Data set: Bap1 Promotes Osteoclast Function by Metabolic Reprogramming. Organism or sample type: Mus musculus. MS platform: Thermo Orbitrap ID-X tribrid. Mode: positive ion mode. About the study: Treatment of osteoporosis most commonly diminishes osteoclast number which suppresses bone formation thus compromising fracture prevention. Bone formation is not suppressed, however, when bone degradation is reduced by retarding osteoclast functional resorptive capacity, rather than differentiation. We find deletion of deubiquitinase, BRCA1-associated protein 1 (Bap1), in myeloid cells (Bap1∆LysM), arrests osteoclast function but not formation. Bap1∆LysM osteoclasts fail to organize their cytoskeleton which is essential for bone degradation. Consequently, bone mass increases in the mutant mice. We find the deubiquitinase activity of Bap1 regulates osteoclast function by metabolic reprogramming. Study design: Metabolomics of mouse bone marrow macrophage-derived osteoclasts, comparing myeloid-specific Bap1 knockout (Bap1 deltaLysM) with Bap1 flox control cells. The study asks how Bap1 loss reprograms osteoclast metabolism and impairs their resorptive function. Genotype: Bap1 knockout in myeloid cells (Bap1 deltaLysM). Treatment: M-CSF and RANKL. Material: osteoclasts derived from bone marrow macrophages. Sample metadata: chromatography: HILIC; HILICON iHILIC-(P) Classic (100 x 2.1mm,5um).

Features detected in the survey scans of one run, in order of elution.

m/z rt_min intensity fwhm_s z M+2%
133.063 4.87 3.3e4 43 - -
156.102 4.87 3.2e4 7 - -
128.028 4.87 3.1e4 9 - -
135.030 4.87 3.1e4 10 - -
652.267 4.87 3.0e4 12 - -
128.071 4.87 2.8e4 17 - -
175.033 4.87 2.3e4 7 - -
285.096 4.87 2.3e4 12 - -
175.030 4.87 2.1e4 7 - -
311.110 4.87 1.8e4 9 - -
336.202 4.87 1.4e4 25 - -
606.391 4.87 1.3e4 35 - -
157.097 4.87 1.1e4 54 - -
233.113 4.89 2.3e4 14 - -
134.071 4.89 1.7e4 66 - -
206.102 4.89 1.7e4 10 - -
94.029 4.89 1.4e4 12 - -
179.034 4.92 1.5e5 12 - -
175.054 4.92 1.3e5 12 - -
173.479 4.92 1.1e5 17 - -
274.103 4.92 1.1e5 10 - -
569.293 4.92 9.1e4 10 1 -
238.071 4.92 8.3e4 10 - -
196.073 4.92 8.1e4 12 - -
310.129 4.92 7.1e4 12 - -
292.093 4.92 6.5e4 10 - -
274.105 4.92 6.2e4 10 - -
178.050 4.92 5.9e4 12 - -
274.108 4.92 5.4e4 8 - -
593.205 4.92 5.3e4 12 - -
168.065 4.92 3.4e4 13 - -
202.119 4.92 3.3e4 8 - -
132.044 4.92 3.0e4 8 - -
97.076 4.92 3.0e4 43 - -
153.054 4.92 2.8e4 8 - -
298.097 4.92 2.7e4 29 - -
170.081 4.92 2.5e4 17 - -
174.077 4.92 2.2e4 22 - -
310.137 4.92 2.1e4 8 - -
134.060 4.92 2.0e4 13 - -
73.025 4.92 2.0e4 12 - -
313.176 4.92 1.6e4 14 - -
112.039 4.92 1.6e4 8 - -
115.075 4.92 1.5e4 61 - -
181.122 4.92 1.2e4 22 - -
196.060 4.95 1.6e5 12 - -
151.039 4.95 1.6e5 13 - -
167.034 4.95 1.6e5 12 - -
311.112 4.95 9.8e4 10 - -
627.205 4.95 6.9e4 12 1 -
264.108 4.95 5.9e4 13 - -
182.045 4.95 5.7e4 12 - -
275.089 4.95 5.4e4 19 - -
276.065 4.95 5.4e4 10 - -
154.050 4.95 4.8e4 15 - -
184.060 4.95 4.5e4 12 - -
77.528 4.95 4.2e4 10 - -
336.110 4.95 4.2e4 15 - -
928.324 4.95 4.2e4 8 - -
300.088 4.95 3.9e4 19 - -
186.222 4.95 3.8e4 17 - -
77.528 4.95 3.8e4 15 - -
166.050 4.95 3.5e4 19 - -
68.523 4.95 3.3e4 15 - -
68.523 4.95 3.1e4 15 - -
226.071 4.95 3.0e4 10 - -
521.201 4.95 2.8e4 22 - -
413.091 4.95 2.4e4 13 - -
293.099 4.95 2.3e4 13 - -
120.044 4.95 2.1e4 19 - -
68.802 4.95 2.0e4 8 - -
110.060 4.95 2.0e4 17 - -
208.060 4.95 1.9e4 12 - -
98.096 4.95 1.4e4 8 - -
215.055 4.98 1.3e5 13 - -
355.171 4.98 1.1e5 13 - -
414.087 4.98 1.0e5 15 - -
194.085 4.98 9.3e4 26 - -
388.128 4.98 8.0e4 13 1 -
348.069 4.98 8.0e4 19 - -
413.177 4.98 7.7e4 13 - -
292.095 4.98 6.5e4 7 - -
327.140 4.98 4.9e4 10 - -
95.060 4.98 4.8e4 37 - -
150.055 4.98 4.2e4 17 - -
228.196 4.98 3.4e4 36 - -
601.208 4.98 3.1e4 7 - -
68.802 4.98 2.9e4 10 - -
378.066 4.98 2.9e4 8 - -
158.092 4.98 2.4e4 10 - -
293.101 4.98 2.4e4 10 - -
172.116 4.98 2.3e4 75 - -
122.098 4.98 2.2e4 12 - -
310.104 5.01 1.2e5 12 - -
143.082 5.01 9.2e4 10 - -
274.274 5.01 7.5e4 15 - -
318.300 5.01 6.8e4 12 - -
413.124 5.01 4.6e4 10 - -
190.107 5.01 3.5e4 40 - -
262.129 5.01 3.3e4 7 - -
